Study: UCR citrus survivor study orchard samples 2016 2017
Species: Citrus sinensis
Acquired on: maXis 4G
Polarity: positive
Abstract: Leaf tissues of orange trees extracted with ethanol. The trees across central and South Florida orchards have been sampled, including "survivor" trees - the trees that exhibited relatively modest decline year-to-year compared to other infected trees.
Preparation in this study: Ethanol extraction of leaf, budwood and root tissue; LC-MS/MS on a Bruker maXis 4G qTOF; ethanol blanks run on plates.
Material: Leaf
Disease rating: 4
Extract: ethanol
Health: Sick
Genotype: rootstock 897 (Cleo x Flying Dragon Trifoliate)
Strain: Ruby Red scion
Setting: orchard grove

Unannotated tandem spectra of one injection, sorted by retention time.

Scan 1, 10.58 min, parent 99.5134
97.010/100
98.010/17
99.512/18

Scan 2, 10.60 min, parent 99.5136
78.999/18
88.006/18
97.010/100
98.010/21

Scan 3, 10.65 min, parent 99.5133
74.937/8
92.950/11
97.011/100
98.009/60

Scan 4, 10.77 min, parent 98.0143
88.005/100
88.067/33
89.003/33
92.933/44
95.014/44
98.012/49

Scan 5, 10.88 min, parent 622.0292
204.967/5
206.971/6
227.938/6
243.941/6
247.931/11
269.962/8
274.931/5
282.816/5
287.873/5
289.938/10
308.940/5
329.968/7
330.015/6
349.758/6
397.747/5
400.742/5
405.163/5
455.981/15
482.733/11
493.963/6
538.087/8
540.008/23
543.648/7
544.853/5
558.012/10
559.845/7
595.669/7
622.033/100

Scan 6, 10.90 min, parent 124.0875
115.963/4
124.087/100

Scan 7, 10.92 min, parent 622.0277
123.999/7
186.972/9
190.897/8
224.918/6
250.915/9
265.912/8
267.941/7
270.982/8
321.935/6
329.929/6
333.944/9
349.965/7
371.978/6
383.402/8
391.971/10
393.972/13
394.929/6
406.704/7
415.970/16
422.885/6
433.985/6
455.800/9
469.902/7
539.995/14
540.656/7
559.570/10
618.780/9
622.026/100

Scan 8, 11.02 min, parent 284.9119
84.091/11
97.103/12
105.874/14
116.975/10
125.095/14
177.147/12
209.899/16
212.883/17
220.839/9
221.870/12
226.899/16
228.898/22
229.904/8
230.890/10
233.900/39
234.863/8
235.899/21
238.885/14
243.884/22
251.908/9
254.038/14
261.895/100
262.890/8
263.888/25
270.220/9
279.905/46
280.895/9
283.279/25

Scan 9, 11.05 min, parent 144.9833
84.963/5
85.040/10
111.042/5
118.967/11
120.955/6
121.968/100
122.969/5
123.962/12
132.966/6
133.959/9
142.995/9
144.982/74

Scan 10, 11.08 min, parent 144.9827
114.955/5
116.976/7
117.959/13
117.983/18
119.976/5
121.966/100
123.966/10
131.966/6
133.954/5
135.950/6
135.970/21
144.980/68

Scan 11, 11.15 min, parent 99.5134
88.006/17
97.011/92
97.514/14
98.008/20
99.513/100

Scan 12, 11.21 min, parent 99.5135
88.006/90
89.006/31
97.004/100
98.006/30

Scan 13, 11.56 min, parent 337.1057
95.091/7
109.100/8
113.098/8
114.094/4
169.865/6
180.875/8
185.011/6
191.906/6
214.879/4
217.890/6
219.102/9
288.868/7
290.871/7
296.341/7
298.999/7
311.887/10
313.903/5
321.275/11
321.313/6
337.106/100

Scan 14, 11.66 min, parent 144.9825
119.972/9
121.966/100
122.016/6
123.964/13
131.938/6
144.984/77

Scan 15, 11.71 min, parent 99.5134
87.925/28
88.006/84
97.012/100

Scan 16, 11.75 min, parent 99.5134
88.005/54
97.010/100
98.009/48

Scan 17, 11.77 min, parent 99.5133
88.001/18
97.011/100

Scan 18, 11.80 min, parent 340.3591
80.948/1
162.904/1
190.904/1
284.812/1
303.309/1
321.315/2
338.112/7
338.343/17
340.358/100

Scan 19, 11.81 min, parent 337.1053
143.004/8
160.068/5
195.111/6
219.877/5
235.910/8
237.822/5
257.267/9
296.323/8
301.156/8
310.799/5
312.829/10
321.308/4
329.826/7
335.124/6
337.106/100

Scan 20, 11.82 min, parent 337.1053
80.947/7
97.102/13
125.130/6
143.974/8
160.096/6
181.139/12
190.906/10
196.215/3
197.780/4
228.898/5
232.876/5
233.225/6
240.246/7
243.136/5
262.185/9
269.246/5
303.326/15
319.282/5
331.877/7
337.104/100

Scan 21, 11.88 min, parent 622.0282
81.071/8
176.972/6
184.890/12
190.904/17
204.972/6
216.922/5
229.931/10
245.935/13
247.935/9
270.262/8
280.857/5
288.912/7
289.974/6
290.943/7
304.997/6
332.974/7
349.962/12
353.004/6
393.968/7
404.952/5
443.852/8
448.720/6
477.957/5
516.998/6
540.012/9
556.620/6
562.280/7
622.024/100

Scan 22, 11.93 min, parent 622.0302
123.115/6
143.074/6
177.131/7
191.904/6
224.959/5
245.936/8
251.925/6
264.939/6
269.841/6
274.932/7
277.223/4
287.927/4
292.930/8
313.259/5
329.937/6
349.966/4
395.963/5
414.952/7
415.975/5
455.965/6
456.854/6
493.963/5
532.630/7
545.182/6
545.953/5
546.683/5
609.975/6
622.026/100

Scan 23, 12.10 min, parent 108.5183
89.010/34
97.007/29
98.013/100

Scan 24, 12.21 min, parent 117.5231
75.948/37
76.934/100

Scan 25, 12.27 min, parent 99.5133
74.940/11
88.005/19
89.083/18
97.010/100
98.011/37

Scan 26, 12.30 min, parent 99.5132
74.935/8
79.000/10
83.085/8
88.005/24
89.002/9
92.954/11
97.010/100
98.007/32

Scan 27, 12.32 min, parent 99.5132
87.008/9
88.005/23
92.948/15
97.010/100
98.007/17

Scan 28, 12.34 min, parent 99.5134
87.007/20
88.007/27
89.004/17
92.939/12
97.011/100
98.009/24

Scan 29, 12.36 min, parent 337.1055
128.106/11
161.089/7
162.098/8
193.181/5
194.869/5
208.913/5
218.011/8
224.902/7
253.959/6
254.991/5
292.120/11
296.325/6
306.911/9
311.889/5
312.904/6
313.864/6
337.104/100

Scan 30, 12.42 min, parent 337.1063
121.093/7
168.135/4
188.877/9
190.900/5
200.891/5
205.890/5
214.874/7
244.111/6
265.115/9
280.848/7
308.897/4
310.899/4
328.147/12
335.288/10
337.106/100

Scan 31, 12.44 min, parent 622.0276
160.921/6
168.926/4
190.902/12
208.919/4
228.912/5
233.075/4
247.937/4
252.074/4
265.020/5
284.809/4
307.297/5
331.954/6
359.893/5
361.234/4
363.183/5
395.964/5
404.848/5
413.975/7
426.360/6
426.944/4
476.002/6
477.998/4
528.128/5
535.656/4
558.023/5
577.605/4
620.381/5
622.027/100

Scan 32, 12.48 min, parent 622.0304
125.986/6
190.899/15
190.974/9
226.972/7
243.938/7
250.910/6
252.929/8
267.939/8
285.951/6
321.027/7
329.962/6
331.018/7
331.974/10
348.815/6
351.975/7
371.061/8
385.785/6
425.213/10
452.720/7
470.819/8
476.005/7
539.982/26
553.000/6
618.466/7
619.003/6
619.372/13
619.515/7
622.027/100

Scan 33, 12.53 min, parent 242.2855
90.979/14
129.005/11
160.998/10
163.078/7
175.965/22
184.075/13
187.090/17
188.166/5
189.166/13
192.058/11
197.102/15
198.989/9
205.014/15
225.223/9
228.898/9
242.283/100

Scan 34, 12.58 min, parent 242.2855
116.965/63
135.990/51
151.156/80
159.043/57
174.105/100
175.121/46
183.093/51
184.892/49
185.048/34
189.044/54
192.880/54
199.099/51
214.110/49
218.999/69
221.006/66
227.041/60
230.869/57
234.862/57
238.879/31

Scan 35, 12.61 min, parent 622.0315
169.050/7
181.080/6
206.894/7
208.903/7
216.924/8
233.030/7
245.939/11
247.932/7
259.013/6
259.209/7
265.945/7
273.114/7
276.855/7
281.076/6
284.816/8
284.922/7
291.010/6
331.966/14
337.281/7
349.970/7
352.787/7
425.714/7
431.940/7
457.983/8
477.975/7
540.008/7
610.287/7
622.034/100

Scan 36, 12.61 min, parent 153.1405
82.057/10
95.060/6
111.070/13
111.095/6
135.060/10
136.077/7
153.139/100

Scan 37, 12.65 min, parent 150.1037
82.065/15
82.939/7
90.975/5
121.960/12
122.070/10
124.971/10
150.104/100

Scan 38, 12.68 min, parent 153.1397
81.056/4
109.073/5
110.068/5
112.015/4
112.042/10
120.027/13
125.054/6
135.087/5
135.131/4
135.908/4
135.929/5
137.071/3
153.137/100

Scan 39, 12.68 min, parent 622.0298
117.961/8
148.935/6
184.893/17
190.903/12
204.115/6
208.905/6
212.915/6
216.925/8
238.983/8
245.909/8
248.986/8
256.941/6
258.889/6
281.853/6
282.982/8
284.795/9
303.962/7
310.333/8
395.211/10
411.983/6
427.151/7
435.997/8
477.988/10
486.777/7
508.259/6
562.251/8
619.357/12
622.023/100

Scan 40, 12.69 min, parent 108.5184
97.009/100
98.951/68
106.015/59

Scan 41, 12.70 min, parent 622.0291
80.924/6
103.014/6
125.995/6
160.965/5
168.976/5
184.882/7
190.902/11
195.075/7
206.029/7
209.983/5
241.946/5
261.706/7
265.941/5
284.810/8
289.946/7
311.944/6
336.949/6
363.224/6
393.969/7
406.682/7
454.764/8
503.701/5
573.363/6
613.358/7
619.385/16
619.521/7
620.398/6
622.029/100

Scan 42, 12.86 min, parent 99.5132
79.002/21
88.005/68
92.949/11
97.012/100
98.006/27

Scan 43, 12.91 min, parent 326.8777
90.976/15
111.116/9
127.051/16
147.948/10
158.963/13
169.976/10
190.901/18
233.902/10
234.893/11
235.897/11
238.878/14
241.881/9
243.884/24
244.886/11
245.878/9
256.884/16
261.894/100
263.894/44
271.921/10
279.906/23
280.899/18
281.904/16
284.918/9
286.908/15
291.684/9
295.682/8
304.696/9
304.924/20

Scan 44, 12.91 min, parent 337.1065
83.085/3
129.145/2
185.891/2
186.880/3
190.895/2
190.907/3
207.210/5
219.059/2
230.878/2
238.079/3
263.226/2
266.994/3
293.837/2
295.168/2
296.344/3
320.149/3
335.261/2
337.107/100

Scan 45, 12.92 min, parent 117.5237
94.942/48
97.007/74
115.959/100

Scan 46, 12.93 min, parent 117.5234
76.935/100
101.060/90

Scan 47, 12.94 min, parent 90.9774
83.999/100

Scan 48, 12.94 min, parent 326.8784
85.099/14
90.976/54
115.965/30
116.972/16
143.053/16
158.966/23
160.889/12
180.151/11
186.134/12
210.888/22
219.124/12
233.896/36
234.899/12
238.892/14
243.886/29
251.927/19
255.880/11
256.887/32
261.894/100
262.872/25
262.902/23
263.891/50
279.906/29
284.913/40
286.125/16
309.123/11
325.273/12
325.331/17

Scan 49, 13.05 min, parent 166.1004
79.057/6
83.059/5
105.069/4
106.034/5
109.076/5
120.888/4
120.969/8
123.095/9
124.089/21
125.082/14
126.068/4
126.080/5
133.009/7
138.104/7
149.081/7
150.063/5
166.100/100

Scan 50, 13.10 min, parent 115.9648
74.938/17
75.946/8
94.944/5
103.940/6
115.965/100

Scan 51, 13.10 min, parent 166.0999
83.061/7
84.064/8
110.085/11
123.038/4
123.055/14
124.088/77
124.155/10
125.068/10
125.084/19
126.083/11
138.103/7
150.065/5
150.096/7
166.099/100
